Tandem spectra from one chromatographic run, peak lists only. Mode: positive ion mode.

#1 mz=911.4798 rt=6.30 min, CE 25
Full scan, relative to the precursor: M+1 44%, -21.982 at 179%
509.2031 100
911.4787 43

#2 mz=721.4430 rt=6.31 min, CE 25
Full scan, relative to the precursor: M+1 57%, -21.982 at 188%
86.0973 2
90.9769 3
183.0915 4
184.0728 21
185.0763 3
208.0866 3
293.1252 22
376.1664 15
377.1750 8
419.2220 84
423.2607 2
429.3238 15
721.4431 100

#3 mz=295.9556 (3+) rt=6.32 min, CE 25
80.9482 4
90.9769 100
228.0369 4
261.2571 5
278.2177 5
279.2310 4
279.2681 4
295.9548 2

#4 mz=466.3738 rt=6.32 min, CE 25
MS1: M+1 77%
80.9482 26
90.9770 74
194.9348 13
201.1286 11
220.9350 15
239.1484 14
262.9231 76
283.2629 18
288.9238 13
330.9088 14
360.3226 17
368.2855 12
396.3297 26
406.3149 100
424.3255 38

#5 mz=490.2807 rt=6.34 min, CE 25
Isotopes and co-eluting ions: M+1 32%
80.9480 8
90.9765 19
91.0574 4
102.9738 3
152.9467 5
232.0627 4
262.2516 6
266.9627 4
339.4066 4
360.3231 100
419.9955 6
422.8032 9
485.8165 5

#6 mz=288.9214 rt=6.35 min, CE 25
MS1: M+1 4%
90.9769 100
220.9341 58

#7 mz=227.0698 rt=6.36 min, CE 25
84.9601 17
90.9769 100
102.9707 3
125.0959 2
125.9862 8
143.9966 13
158.9638 16
163.0275 4
167.0126 3

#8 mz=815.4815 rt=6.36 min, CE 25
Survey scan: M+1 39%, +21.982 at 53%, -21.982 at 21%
120.9662 7
184.0729 48
185.0761 5
195.0030 4
214.9850 3
311.2590 11
385.2727 8
407.2561 8
413.2058 3
425.2642 3
431.2162 39
487.2208 7
505.2315 100
815.4705 12

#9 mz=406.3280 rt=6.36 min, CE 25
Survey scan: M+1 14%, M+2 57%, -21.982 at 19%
80.9479 6
82.9453 3
90.9770 15
129.1251 2
174.0510 2
220.9350 4
299.3423 3
360.3227 79
378.3210 3
396.3343 4
406.3269 100

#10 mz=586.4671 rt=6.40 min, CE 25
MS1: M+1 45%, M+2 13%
284.2941 38
586.4664 100

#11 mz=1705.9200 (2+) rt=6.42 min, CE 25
120.0805 25
215.5280 30
223.1552 29
251.1503 35
320.1598 35
324.1446 46
364.2312 27
437.2286 100
444.2174 32
470.3044 24
520.2510 35
538.2623 28
550.3112 66
591.2889 31
600.3517 54
609.3051 32
621.3461 37
734.4342 30
786.4338 37
899.5020 58
900.5079 29
915.4879 31
970.5477 36
1028.5509 24
1153.4580 27
1264.6758 33
1265.6681 42
2623.5835 25

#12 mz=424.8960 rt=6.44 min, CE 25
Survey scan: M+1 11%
80.9481 4
85.0654 2
85.1015 4
89.0601 3
90.9769 53
95.0860 3
158.9641 2
220.9341 100
226.9516 3
239.1492 3
288.9213 79
356.8477 3
357.1477 3

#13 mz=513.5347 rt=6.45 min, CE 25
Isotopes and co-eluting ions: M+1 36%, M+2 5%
256.2629 100
284.2941 96
457.2863 3
513.5344 51

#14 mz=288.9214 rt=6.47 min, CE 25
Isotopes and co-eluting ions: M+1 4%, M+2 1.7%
90.9769 100
220.9340 61

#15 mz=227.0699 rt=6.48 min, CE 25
84.9601 15
90.9769 100
102.9705 3
125.0960 2
125.9862 8
143.9965 12
158.9637 17
163.0274 4
167.0125 2

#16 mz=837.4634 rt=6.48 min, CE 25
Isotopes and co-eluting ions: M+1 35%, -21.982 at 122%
90.9771 3
110.8423 2
184.0730 11
185.0766 2
435.1876 86
509.2032 85
652.5375 2
819.4523 2
837.4625 100

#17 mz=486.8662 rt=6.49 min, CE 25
80.9482 6
89.9126 3
90.9769 51
122.1652 3
166.8267 3
220.9342 61
228.2322 37
229.2349 58
230.2384 28
255.2312 11
256.2343 17
256.2631 17
257.2365 11
257.2667 25
258.2693 15
282.9047 32
283.2623 18
284.2654 40
285.2684 36
288.9214 54
300.9147 11
350.8918 100
375.2061 7
391.9138 3
418.8777 13

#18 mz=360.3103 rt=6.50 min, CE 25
80.9479 34
90.9770 100
162.0482 20
195.0718 16
217.9570 22
224.9270 24
296.9358 19
305.1322 18
308.8078 22
332.8905 17

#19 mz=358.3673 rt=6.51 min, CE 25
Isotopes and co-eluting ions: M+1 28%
80.9480 1
90.9770 4
152.9476 1
161.0178 1
164.9196 1
168.9638 1
220.9342 2
221.9374 1
289.9252 1
298.8768 3
339.9055 1
340.3580 1
358.3673 100

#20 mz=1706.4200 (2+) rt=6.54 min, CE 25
104.1071 26
110.0708 22
251.1506 38
302.1498 22
320.1592 28
324.1452 40
373.1855 27
437.2297 100
449.2193 28
508.2608 21
520.2565 34
521.2603 21
550.3128 56
591.2906 33
600.3484 41
609.2990 43
621.3483 47
663.3955 29
734.4297 30
756.3690 22
786.4243 36
899.5013 39
900.5070 21
915.4807 23
970.5444 32
1028.5580 29
1264.6837 35
1265.6797 23

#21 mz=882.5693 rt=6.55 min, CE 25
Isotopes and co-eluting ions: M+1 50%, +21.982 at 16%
86.0969 5
124.9999 2
184.0730 100
222.0883 7
354.1286 2

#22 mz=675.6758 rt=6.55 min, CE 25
83.0496 3
86.0971 3
107.0492 4
149.0593 3
163.1114 16
184.0730 100
185.0766 26
186.0775 12
205.1218 3
303.3042 2
321.3147 3
338.3414 12
513.2498 3

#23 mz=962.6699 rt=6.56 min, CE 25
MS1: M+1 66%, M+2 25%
86.0970 3
157.8979 2
219.1729 4
259.1683 5
260.1730 5
301.8534 4
320.6565 3
415.1736 33
471.2375 31
527.2995 42
563.2285 15
581.2379 17
583.3647 11
619.2857 13
637.3023 13
639.4281 7
675.3534 12
693.3586 12
731.4102 17
749.4279 6
962.6699 100

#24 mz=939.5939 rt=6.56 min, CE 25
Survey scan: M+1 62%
661.4070 1
939.5927 100

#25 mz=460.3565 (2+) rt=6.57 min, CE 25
80.9481 2
90.9770 5
91.0546 14
106.0655 2
107.9664 1
119.0855 12
120.0808 3
135.0801 3
158.9639 1
181.1009 6
194.9348 1
198.1285 2
220.9333 2
256.9066 2
262.9225 2
278.8925 2
281.1355 1
301.8023 1
324.8925 18
342.9034 2
352.8380 1
376.2650 1
392.8790 7
404.2041 1
415.2106 2
418.3226 1
425.3221 1
460.3566 100

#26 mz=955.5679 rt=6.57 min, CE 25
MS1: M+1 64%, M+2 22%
955.5667 100

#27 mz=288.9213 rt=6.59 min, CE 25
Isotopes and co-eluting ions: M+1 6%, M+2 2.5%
90.9769 100
220.9341 59

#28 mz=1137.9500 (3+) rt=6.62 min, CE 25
86.0968 100
104.1069 58
110.8082 26
166.0859 30
191.1187 39
219.1131 29
226.9525 46
237.1218 37
247.8127 29
320.1598 36
437.2305 37
608.4465 38
609.3024 31
726.3296 44
916.4705 37
939.5888 78
1029.8341 37
1257.5406 34
1630.6718 35
2039.4618 36
2478.0247 35
2645.9338 40

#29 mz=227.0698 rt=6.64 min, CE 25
84.9601 16
90.9769 100
102.9705 3
125.0960 2
125.9861 7
143.9966 12
158.9638 16
163.0275 4
167.0125 2

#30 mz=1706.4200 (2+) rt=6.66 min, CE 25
120.0806 42
219.1121 41
223.1546 34
251.1504 59
301.8104 34
302.1500 54
324.1460 45
437.2301 100
444.2241 33
508.2675 40
520.2532 33
550.3101 67
591.2900 45
600.3498 64
609.3006 36
621.3475 56
663.3884 37
734.4280 68
768.4146 39
786.4317 57
899.5172 56
900.5082 37
915.4785 34
916.4939 32
970.5477 39
1022.4440 36
1028.5614 35
1029.5780 38

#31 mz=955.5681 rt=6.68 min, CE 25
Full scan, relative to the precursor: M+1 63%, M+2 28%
90.9768 1
955.5673 100

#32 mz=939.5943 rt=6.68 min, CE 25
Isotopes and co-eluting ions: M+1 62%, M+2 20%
661.4071 1
939.5931 100

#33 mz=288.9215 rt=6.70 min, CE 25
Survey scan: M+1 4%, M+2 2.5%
90.9770 100
220.9341 59
288.9212 2

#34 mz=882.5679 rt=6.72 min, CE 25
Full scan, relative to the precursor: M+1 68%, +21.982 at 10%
86.0966 5
184.0729 100
222.0884 9
354.1303 2

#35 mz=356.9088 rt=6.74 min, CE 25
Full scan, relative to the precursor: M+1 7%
90.9770 55
158.9640 4
220.9341 100
288.9212 47

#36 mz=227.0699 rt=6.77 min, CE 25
84.9601 14
90.9769 100
102.9704 3
125.0958 2
125.9862 7
143.9966 12
158.9638 18
163.0273 4
167.0125 2

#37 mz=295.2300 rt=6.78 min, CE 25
80.9483 5
81.0704 4
83.0861 3
90.9770 100
95.0860 5
96.9221 16
107.0857 3
109.0652 4
109.1016 4
119.0857 4
123.1171 4
137.0594 9
137.0962 3
141.1273 4
151.0754 3
158.9639 28
164.9198 30
167.1426 8
193.1583 3
226.8917 3
226.9517 5
241.1950 4
244.9027 4
249.2221 3
259.2039 6
266.8922 15
277.2153 27
295.2268 27

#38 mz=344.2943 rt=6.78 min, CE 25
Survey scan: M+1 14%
344.2939 100

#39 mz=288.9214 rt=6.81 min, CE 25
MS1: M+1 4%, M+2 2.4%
90.9769 100
220.9340 61

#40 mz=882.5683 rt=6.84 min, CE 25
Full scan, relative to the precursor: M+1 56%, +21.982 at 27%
86.0967 5
184.0730 100
222.0882 8
354.1299 3

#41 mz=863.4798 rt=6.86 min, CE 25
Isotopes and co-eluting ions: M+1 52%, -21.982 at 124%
89.9514 2
184.0728 3
206.0984 2
216.9918 2
336.8698 2
461.2032 59
509.2033 83
603.7495 2
634.1670 2
863.4788 100

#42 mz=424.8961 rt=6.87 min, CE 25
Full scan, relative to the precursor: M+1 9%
80.9481 3
90.9769 56
95.0858 4
113.0598 2
133.0859 3
158.9638 3
213.9857 4
220.9340 100
226.9513 2
288.9213 75
357.1491 2
374.8588 3

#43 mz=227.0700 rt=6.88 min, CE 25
84.9601 15
90.9770 100
102.9706 2
125.9862 7
143.9966 12
158.9638 17
163.0274 4
167.0125 2

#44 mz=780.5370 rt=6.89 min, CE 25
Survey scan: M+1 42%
86.0968 6
184.0730 100
222.0884 4
597.4711 3
597.5646 5
721.4662 3

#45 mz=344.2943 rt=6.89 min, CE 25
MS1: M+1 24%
89.0600 1
90.9767 1
133.0851 1
327.2002 1
344.2942 100

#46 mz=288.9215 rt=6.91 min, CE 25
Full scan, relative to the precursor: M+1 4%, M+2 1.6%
90.9769 100
220.9340 60

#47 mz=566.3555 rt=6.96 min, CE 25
80.9485 2
86.0969 3
104.1072 100
167.9794 19
184.0728 10
226.9513 4
288.9223 2
350.8929 4
362.8662 3
505.3011 10
523.3116 5
566.3543 69

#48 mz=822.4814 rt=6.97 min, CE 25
86.0969 4
184.0729 100
639.4912 2
763.4800 2
804.5522 7
822.4728 14

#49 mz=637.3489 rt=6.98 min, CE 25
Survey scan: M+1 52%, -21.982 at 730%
90.9770 2
184.0733 2
213.7812 1
288.9220 2
298.8335 1
351.8358 1
363.6670 1
430.1380 1
489.2610 4
507.3164 1
632.7598 1
637.3489 100

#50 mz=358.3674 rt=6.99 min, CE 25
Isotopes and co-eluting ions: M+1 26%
90.9770 4
106.0863 1
161.0181 1
220.9341 2
221.9380 1
289.9258 1
290.9754 1
298.8773 2
340.3563 1
358.3674 100

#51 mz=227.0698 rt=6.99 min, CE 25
84.9601 14
90.9769 100
102.9705 3
125.0962 2
125.9862 7
143.9965 11
158.9638 16
163.0272 4
167.0123 2

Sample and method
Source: Homo sapiens
MS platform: ABI Sciex 6600 TripleTOF
Material: Cultured cells
Genotype: wild type
Strain: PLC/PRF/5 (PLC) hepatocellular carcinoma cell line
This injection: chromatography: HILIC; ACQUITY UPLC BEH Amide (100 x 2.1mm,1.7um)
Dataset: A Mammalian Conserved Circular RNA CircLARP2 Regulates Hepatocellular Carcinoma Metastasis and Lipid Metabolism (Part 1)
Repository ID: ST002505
